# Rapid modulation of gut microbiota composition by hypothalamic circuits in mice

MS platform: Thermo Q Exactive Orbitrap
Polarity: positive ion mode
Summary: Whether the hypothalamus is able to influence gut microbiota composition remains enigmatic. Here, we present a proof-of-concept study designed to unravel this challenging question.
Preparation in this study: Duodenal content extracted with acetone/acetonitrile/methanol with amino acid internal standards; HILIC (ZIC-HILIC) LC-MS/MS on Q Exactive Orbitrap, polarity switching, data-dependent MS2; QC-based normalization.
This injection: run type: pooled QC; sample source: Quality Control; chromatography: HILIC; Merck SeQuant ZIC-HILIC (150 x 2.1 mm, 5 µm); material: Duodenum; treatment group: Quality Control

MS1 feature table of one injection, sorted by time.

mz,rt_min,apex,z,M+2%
207.159,0.98,8.8e5,-,-
324.290,0.98,8.2e5,-,-
99.080,0.98,6.4e5,-,-
102.091,0.98,6.0e5,-,-
371.279,0.98,5.7e5,-,-
180.102,0.98,5.6e5,-,-
139.112,0.98,5.0e5,-,-
339.253,0.98,3.4e5,-,-
212.128,0.98,3.2e5,-,-
105.070,0.98,3.2e5,-,-
251.185,0.98,3.0e5,-,-
179.064,0.98,2.9e5,-,-
210.112,0.98,2.9e5,-,-
357.263,0.98,2.4e5,-,-
300.290,0.98,2.4e5,-,-
369.263,0.98,2.2e5,-,-
321.242,0.98,2.2e5,-,-
118.065,0.98,2.1e5,-,-
335.221,0.98,1.9e5,-,-
326.305,0.98,1.7e5,-,-
239.164,0.98,1.7e5,-,-
344.243,0.98,1.4e5,-,-
214.180,0.98,1.3e5,-,-
309.206,0.98,1.3e5,-,-
322.274,0.98,1.2e5,-,-
280.263,0.98,9.2e4,-,-
284.186,0.98,9.0e4,-,-
175.132,0.98,6.7e4,-,-
261.127,1.03,9.0e5,-,-
60.045,1.03,8.9e5,-,-
427.324,1.03,8.0e5,-,-
273.181,1.03,4.7e5,-,-
61.040,1.03,4.4e5,-,-
130.050,1.03,4.1e5,-,-
226.144,1.03,3.9e5,-,-
291.170,1.03,3.9e5,-,-
372.249,1.03,2.6e5,-,-
358.233,1.03,1.9e5,-,-
285.217,1.03,1.9e5,-,-
191.085,1.03,1.5e5,-,-
186.149,1.03,1.1e5,-,-
216.196,1.03,9.3e4,-,-
226.165,1.03,9.1e4,-,-
172.133,1.03,8.3e4,-,-
220.133,1.03,7.7e4,-,-
184.133,1.03,5.4e4,-,-
210.149,1.09,1.6e6,1,-
328.223,1.09,4.1e5,-,-
413.275,1.09,2.6e5,-,-
181.133,1.09,2.4e5,-,-
385.244,1.09,2.2e5,-,-
208.133,1.09,1.8e5,-,-
300.192,1.09,1.4e5,-,-
257.179,1.09,5.1e4,-,-
83.069,1.09,4.3e4,-,-
215.139,1.14,1.6e6,-,-
201.123,1.14,1.5e6,1,-
144.982,1.14,1.4e6,-,-
144.102,1.14,3.8e5,-,-
112.076,1.14,2.3e5,-,-
136.112,1.14,2.1e5,-,-
167.118,1.14,1.0e5,-,-
267.172,1.14,6.5e4,-,-
192.105,1.14,6.1e4,-,-
222.149,1.14,5.4e4,-,-
81.048,1.14,5.0e4,-,-
110.060,1.14,5.0e4,-,-
104.107,1.20,6.9e5,-,-
146.980,1.20,6.5e5,-,-
217.118,1.20,4.4e5,-,-
124.076,1.20,2.0e5,-,-
150.091,1.20,9.8e4,-,-
306.279,1.20,8.6e4,-,-
100.112,1.20,7.4e4,-,-
166.123,1.20,7.1e4,-,-
88.039,1.25,8.0e5,-,-
122.096,1.25,4.8e5,-,-
71.060,1.25,2.6e5,-,-
123.085,1.25,2.0e5,-,-
300.180,1.25,1.6e5,-,-
373.258,1.25,1.6e5,-,-
130.061,1.25,8.6e4,-,-
111.092,1.25,5.4e4,-,-
209.138,1.25,5.2e4,-,-
308.222,1.25,5.1e4,-,-
533.325,1.31,1.3e6,-,-
180.102,1.31,3.7e5,-,-
516.299,1.31,2.9e5,-,-
228.159,1.31,2.6e5,-,-
158.096,1.31,2.2e5,-,-
357.263,1.31,1.9e5,-,-
353.232,1.31,1.8e5,-,-
357.276,1.31,1.5e5,-,-
375.274,1.31,1.4e5,-,-
389.254,1.31,1.4e5,-,-
154.086,1.31,1.2e5,-,-
170.063,1.31,8.3e4,-,-
502.498,1.31,5.8e4,-,-
153.103,1.31,5.2e4,-,-
106.065,1.31,5.1e4,-,-
152.082,1.31,4.8e4,-,-
242.138,1.36,1.8e6,-,-
205.107,1.36,6.0e5,-,-
256.154,1.36,5.9e5,-,-
174.112,1.36,4.2e5,-,-
114.091,1.36,2.7e5,-,-
305.186,1.36,2.5e5,-,-
154.050,1.36,2.5e5,-,-
339.252,1.36,1.8e5,-,-
144.081,1.36,1.4e5,-,-
228.123,1.36,1.3e5,-,-
123.064,1.36,1.1e5,-,-
294.227,1.36,6.8e4,-,-
128.082,1.36,5.4e4,-,-
96.057,1.36,5.4e4,-,-
75.100,1.36,3.9e4,-,-
212.149,1.42,1.9e6,-,-
84.081,1.42,1.7e6,-,-
130.159,1.42,1.6e6,-,-
116.071,1.42,1.5e6,1,-
140.107,1.42,1.5e6,-,-
563.265,1.42,9.4e5,-,-
346.179,1.42,6.7e5,-,-
98.060,1.42,3.7e5,-,-
64.016,1.42,3.6e5,-,-
186.112,1.42,3.5e5,-,-
105.042,1.42,3.0e5,-,-
76.039,1.42,2.4e5,-,-
79.990,1.42,2.0e5,-,-
170.117,1.42,1.2e5,-,-
182.081,1.42,8.1e4,-,-
424.305,1.47,1.9e6,-,-
342.238,1.47,1.8e6,1,-
239.149,1.47,1.6e6,-,-
356.254,1.47,1.2e6,-,-
160.097,1.47,8.6e5,-,-
258.170,1.47,6.6e5,-,-
360.194,1.47,6.4e5,-,-
273.180,1.47,6.1e5,1,-
151.096,1.47,6.0e5,-,-
176.038,1.47,5.6e5,-,-
231.134,1.47,4.7e5,-,-
168.123,1.47,4.5e5,-,-
146.081,1.47,4.0e5,-,-
83.058,1.47,3.9e5,-,-
214.107,1.47,3.8e5,-,-
455.322,1.47,2.7e5,-,-
158.081,1.47,2.5e5,-,-
224.128,1.47,2.1e5,-,-
144.066,1.47,2.0e5,-,-
287.196,1.47,2.0e5,-,-
203.139,1.47,1.0e5,-,-
274.165,1.47,9.3e4,-,-
369.351,1.47,8.6e4,-,-
237.148,1.47,8.5e4,-,-
170.081,1.47,7.9e4,-,-
149.074,1.52,1.9e6,-,-
279.137,1.52,1.7e6,-,-
372.292,1.52,1.1e6,-,-
372.249,1.52,9.4e5,-,-
80.049,1.52,8.9e5,-,-
318.148,1.52,7.3e5,-,-
115.050,1.52,6.1e5,-,-
300.201,1.52,4.8e5,-,-
164.082,1.52,3.9e5,-,-
391.284,1.52,3.9e5,-,-
441.307,1.52,3.6e5,-,-
243.170,1.52,3.5e5,-,-
204.123,1.52,1.6e5,-,-
96.044,1.52,1.4e5,-,-
95.063,1.52,1.2e5,-,-
85.067,1.52,6.5e4,-,-
89.071,1.52,5.2e4,-,-
328.223,1.58,1.4e6,1,-
314.207,1.58,1.1e6,-,-
217.118,1.58,7.3e5,-,-
401.239,1.58,5.9e5,-,-
344.227,1.58,5.5e5,-,-
358.233,1.58,5.4e5,-,-
443.286,1.58,5.0e5,-,-
362.174,1.58,4.6e5,-,-
376.223,1.58,4.0e5,-,-
292.227,1.58,8.2e4,-,-
385.244,1.63,1.4e6,1,-
246.152,1.63,1.4e6,1,-
302.171,1.63,7.6e5,-,-
152.107,1.63,6.2e5,-,-
325.212,1.63,4.6e5,-,-
388.254,1.63,4.5e5,-,-
377.228,1.63,3.6e5,-,-
126.091,1.63,1.3e5,-,-
128.107,1.63,1.2e5,-,-
340.084,1.68,1.5e6,1,-
427.291,1.68,1.2e6,-,-
187.108,1.68,1.0e6,-,-
404.227,1.68,8.7e5,-,-
718.581,1.68,6.5e5,-,-
193.159,1.68,6.4e5,-,-
401.185,1.68,3.7e5,-,-
208.064,1.68,2.9e5,-,-
